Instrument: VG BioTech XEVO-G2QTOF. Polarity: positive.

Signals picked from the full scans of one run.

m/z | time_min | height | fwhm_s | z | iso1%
545.730 | 0.81 | 6.2e2 | 1 | - | -
1299.405 | 0.81 | 5.5e2 | 1 | - | -
1214.401 | 0.81 | 5.2e2 | 2 | - | -
920.569 | 0.81 | 4.0e2 | 1 | - | -
1176.447 | 0.81 | 3.9e2 | 1 | - | -
1089.475 | 0.81 | 9.0e2 | 1 | - | -
1468.305 | 0.81 | 8.6e2 | 1 | 1 | 75
1214.429 | 0.81 | 8.4e2 | 2 | - | -
1173.436 | 0.81 | 8.2e2 | 1 | - | -
1004.517 | 0.81 | 6.4e2 | 2 | - | -
1259.394 | 0.81 | 5.9e2 | 2 | - | -
630.693 | 0.81 | 5.5e2 | 2 | - | -
1302.392 | 0.81 | 5.1e2 | 1 | - | -
1005.552 | 0.81 | 5.0e2 | 1 | - | -
923.547 | 0.81 | 4.6e2 | 2 | - | -
1467.286 | 0.81 | 4.4e2 | 1 | - | -
881.590 | 0.81 | 4.0e2 | 1 | - | -
1298.424 | 0.81 | 4.0e2 | 1 | - | -
968.531 | 0.81 | 3.6e2 | 2 | - | -
1174.433 | 0.82 | 1.0e3 | 1 | 1 | 64
1300.359 | 0.82 | 7.8e2 | 1 | 1 | 88
1046.528 | 0.82 | 6.9e2 | 1 | - | -
1257.412 | 0.82 | 6.3e2 | 2 | - | -
1298.375 | 0.82 | 4.5e2 | 1 | - | -
1383.326 | 0.82 | 3.7e2 | 1 | - | -
1258.414 | 0.82 | 9.4e2 | 0 | - | -
296.810 | 0.82 | 7.2e2 | 0 | - | -
1385.362 | 0.82 | 7.0e2 | 1 | - | -
1468.335 | 0.82 | 6.3e2 | 2 | - | -
1136.462 | 0.82 | 5.8e2 | 1 | - | -
1388.337 | 0.82 | 5.7e2 | 2 | - | -
798.612 | 0.82 | 5.6e2 | 1 | - | -
714.654 | 0.82 | 5.5e2 | 1 | - | -
879.568 | 0.82 | 5.5e2 | 2 | - | -
1341.370 | 0.82 | 4.7e2 | 1 | - | -
1172.449 | 0.82 | 3.8e2 | 2 | - | -
1130.443 | 0.82 | 8.8e2 | 1 | - | -
1217.445 | 0.82 | 7.1e2 | 1 | 1 | 66
1088.473 | 0.82 | 6.8e2 | 1 | - | -
1007.537 | 0.82 | 5.5e2 | 1 | - | -
924.552 | 0.82 | 3.6e2 | 1 | - | -
966.532 | 0.82 | 9.1e2 | 2 | - | -
1047.516 | 0.82 | 7.9e2 | 2 | - | -
800.592 | 0.82 | 5.3e2 | 1 | - | -
1382.333 | 0.82 | 4.8e2 | 1 | - | -
1091.455 | 0.82 | 4.8e2 | 2 | - | -
1175.400 | 0.82 | 3.8e2 | 1 | 1 | 59
1131.491 | 0.82 | 3.7e2 | 1 | - | -
1257.375 | 0.82 | 3.7e2 | 1 | - | -
1050.496 | 0.82 | 9.2e2 | 2 | - | -
922.551 | 0.82 | 8.8e2 | 2 | - | -
1131.470 | 0.82 | 7.6e2 | 2 | - | -
1218.398 | 0.82 | 7.0e2 | 1 | - | -
210.887 | 0.82 | 5.8e2 | 1 | - | -
798.603 | 0.82 | 5.1e2 | 0 | - | -
1260.393 | 0.82 | 4.8e2 | 1 | 1 | 96
1344.344 | 0.82 | 4.7e2 | 1 | 1 | 46
1049.467 | 0.82 | 3.7e2 | 1 | - | -
1006.506 | 0.83 | 8.2e2 | 0 | - | -
210.883 | 0.83 | 8.0e2 | 3 | - | -
1005.529 | 0.83 | 7.0e2 | 1 | - | -
1302.355 | 0.83 | 6.7e2 | 1 | 1 | 37
1049.507 | 0.83 | 6.3e2 | 1 | - | -
632.635 | 0.83 | 6.2e2 | 1 | - | -
966.506 | 0.83 | 5.6e2 | 1 | 1 | 92
710.622 | 0.83 | 4.7e2 | 1 | - | -
1052.469 | 0.83 | 6.7e2 | 1 | 1 | 44
965.549 | 0.83 | 6.1e2 | 1 | - | -
1388.314 | 0.83 | 5.5e2 | 1 | - | -
970.492 | 0.83 | 5.1e2 | 1 | - | -
455.972 | 0.83 | 4.6e2 | 2 | - | -
459.787 | 0.83 | 4.0e2 | 1 | - | -
718.608 | 0.83 | 8.3e2 | 1 | - | -
800.561 | 0.83 | 5.0e2 | 1 | - | -
886.547 | 0.83 | 4.4e2 | 1 | - | -
1093.454 | 0.83 | 3.8e2 | 2 | - | -
1219.411 | 0.83 | 3.7e2 | 1 | - | -
1051.467 | 0.83 | 3.7e2 | 1 | - | -
1222.373 | 0.83 | 3.6e2 | 1 | - | -
1048.516 | 0.83 | 1.0e3 | 0 | - | -
796.597 | 0.83 | 9.2e2 | 1 | - | -
884.530 | 0.83 | 4.7e2 | 1 | 1 | 35
1136.418 | 0.83 | 4.4e2 | 1 | - | -
634.671 | 0.83 | 3.7e2 | 1 | - | -
548.680 | 0.83 | 8.7e2 | 1 | - | -
550.690 | 0.83 | 7.5e2 | 1 | - | -
105.112 | 0.83 | 6.7e2 | 1 | - | -
968.497 | 0.83 | 6.1e2 | 1 | - | -
293.845 | 0.83 | 5.0e2 | 1 | - | -
487.796 | 0.83 | 4.4e2 | 1 | - | -
1220.377 | 0.83 | 3.8e2 | 1 | - | -
123.928 | 0.84 | 4.8e2 | 1 | - | -
571.755 | 0.84 | 4.1e2 | 1 | - | -
466.726 | 0.84 | 8.2e2 | 1 | - | -
603.764 | 0.84 | 5.0e2 | 1 | - | -
632.678 | 0.84 | 5.0e2 | 2 | - | -
716.589 | 0.84 | 4.6e2 | 1 | - | -
573.762 | 0.84 | 3.7e2 | 1 | - | -
517.809 | 0.84 | 8.5e2 | 1 | - | -
884.553 | 0.84 | 5.1e2 | 1 | - | -
